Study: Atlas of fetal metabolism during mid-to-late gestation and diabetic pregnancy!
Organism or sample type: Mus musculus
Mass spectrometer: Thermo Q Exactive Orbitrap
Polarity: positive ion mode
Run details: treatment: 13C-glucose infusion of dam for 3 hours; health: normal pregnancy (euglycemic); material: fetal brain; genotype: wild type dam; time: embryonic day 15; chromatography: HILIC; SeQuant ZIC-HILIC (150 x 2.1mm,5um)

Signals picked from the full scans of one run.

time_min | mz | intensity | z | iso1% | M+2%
17.04 | 223.985 | 5.1e3 | - | - | -
17.04 | 207.124 | 4.5e3 | - | - | -
17.04 | 219.970 | 3.6e3 | - | - | -
17.09 | 212.127 | 5.9e4 | - | - | -
17.09 | 273.959 | 5.1e4 | - | - | -
17.09 | 300.922 | 1.2e4 | - | - | -
17.09 | 247.982 | 9.3e3 | - | - | -
17.09 | 180.002 | 6.9e3 | - | - | -
17.09 | 437.897 | 6.5e3 | - | - | -
17.09 | 321.912 | 5.5e3 | - | - | -
17.09 | 275.956 | 4.4e3 | - | - | -
17.09 | 360.901 | 4.3e3 | - | - | -
17.09 | 421.320 | 4.3e3 | - | - | -
17.09 | 156.138 | 3.8e3 | - | - | -
17.15 | 143.039 | 1.5e5 | - | - | -
17.15 | 174.000 | 1.8e4 | - | - | -
17.15 | 96.957 | 1.1e4 | - | - | -
17.15 | 212.068 | 8.8e3 | - | - | -
17.15 | 156.002 | 7.2e3 | - | - | -
17.15 | 536.861 | 6.3e3 | - | - | -
17.15 | 146.117 | 5.6e3 | - | - | -
17.15 | 298.959 | 4.3e3 | - | - | -
17.15 | 286.200 | 4.2e3 | - | - | -
17.15 | 282.972 | 4.1e3 | - | - | -
17.21 | 374.902 | 2.8e4 | - | - | -
17.21 | 274.943 | 1.6e4 | - | - | -
17.21 | 199.995 | 1.2e4 | - | - | -
17.21 | 538.837 | 6.4e3 | - | - | -
17.21 | 222.965 | 5.5e3 | - | - | -
17.21 | 143.070 | 4.2e3 | - | - | -
17.26 | 215.973 | 8.9e3 | - | - | -
17.26 | 400.883 | 6.7e3 | - | - | -
17.26 | 118.082 | 4.7e3 | - | - | -
17.33 | 144.043 | 7.6e3 | - | - | -
17.33 | 261.945 | 5.7e3 | - | - | -
17.38 | 418.891 | 2.5e4 | 1 | 21 | -
17.38 | 299.955 | 5.4e3 | - | - | -
17.38 | 375.901 | 4.9e3 | - | - | -
17.38 | 220.919 | 4.1e3 | - | - | -
17.44 | 137.983 | 3.6e4 | - | - | -
17.44 | 122.970 | 5.9e3 | - | - | -
17.44 | 140.959 | 5.8e3 | - | - | -
17.44 | 138.070 | 4.8e3 | - | - | -
17.50 | 212.078 | 1.1e4 | - | - | -
17.50 | 212.053 | 1.1e4 | - | - | -
17.50 | 178.968 | 9.3e3 | - | - | -
17.50 | 359.921 | 9.0e3 | - | - | -
17.50 | 222.946 | 6.8e3 | - | - | -
17.50 | 198.096 | 5.9e3 | - | - | -
17.50 | 244.932 | 4.7e3 | - | - | -
17.56 | 219.982 | 3.3e4 | - | - | -
17.56 | 296.925 | 3.0e4 | - | - | -
17.56 | 378.873 | 1.1e4 | - | - | -
17.56 | 438.839 | 7.3e3 | - | - | -
17.56 | 338.893 | 3.6e3 | - | - | -
17.62 | 256.058 | 3.7e4 | - | - | -
17.62 | 162.929 | 3.4e4 | - | - | -
17.62 | 203.955 | 3.3e4 | - | - | -
17.62 | 340.914 | 2.4e4 | - | - | -
17.62 | 422.863 | 1.4e4 | - | - | -
17.62 | 218.895 | 1.1e4 | - | - | -
17.62 | 196.966 | 1.0e4 | - | - | -
17.62 | 168.043 | 6.5e3 | - | - | -
17.62 | 139.029 | 6.3e3 | - | - | -
17.62 | 266.914 | 5.1e3 | - | - | -
17.62 | 180.903 | 4.6e3 | - | - | -
17.62 | 143.030 | 3.8e3 | - | - | -
17.68 | 195.982 | 2.8e4 | - | - | -
17.68 | 136.949 | 1.8e4 | - | - | -
17.68 | 262.937 | 1.1e4 | - | - | -
17.68 | 524.855 | 9.0e3 | - | - | -
17.68 | 384.904 | 8.7e3 | - | - | -
17.68 | 198.961 | 7.7e3 | - | - | -
17.68 | 239.148 | 4.4e3 | - | - | -
17.73 | 212.127 | 5.0e4 | - | - | -
17.73 | 212.175 | 4.7e4 | - | - | -
17.73 | 120.972 | 4.7e4 | 1 | 14 | -
17.73 | 212.009 | 1.7e4 | - | - | -
17.73 | 126.052 | 1.4e4 | - | - | -
17.73 | 240.918 | 5.9e3 | - | - | -
17.73 | 260.911 | 5.9e3 | - | - | -
17.73 | 188.026 | 4.1e3 | - | - | -
17.73 | 258.928 | 4.0e3 | - | - | -
17.73 | 252.047 | 3.9e3 | - | - | -
17.79 | 212.086 | 4.0e4 | - | - | -
17.79 | 406.886 | 1.8e4 | - | - | -
17.79 | 166.974 | 1.2e4 | - | - | -
17.79 | 306.927 | 9.2e3 | - | - | -
17.79 | 458.884 | 7.8e3 | - | - | -
17.79 | 278.927 | 6.3e3 | - | - | -
17.79 | 95.040 | 6.1e3 | - | - | -
17.79 | 167.046 | 5.3e3 | - | - | -
17.79 | 244.902 | 5.0e3 | - | - | -
17.79 | 216.159 | 4.8e3 | - | - | -
17.79 | 544.802 | 4.7e3 | - | - | -
17.79 | 252.024 | 4.5e3 | - | - | -
17.79 | 300.909 | 4.2e3 | - | - | -
17.85 | 186.943 | 8.3e4 | 1 | 14 | 15
17.85 | 202.921 | 7.9e4 | - | - | -
17.85 | 164.930 | 3.8e4 | - | - | -
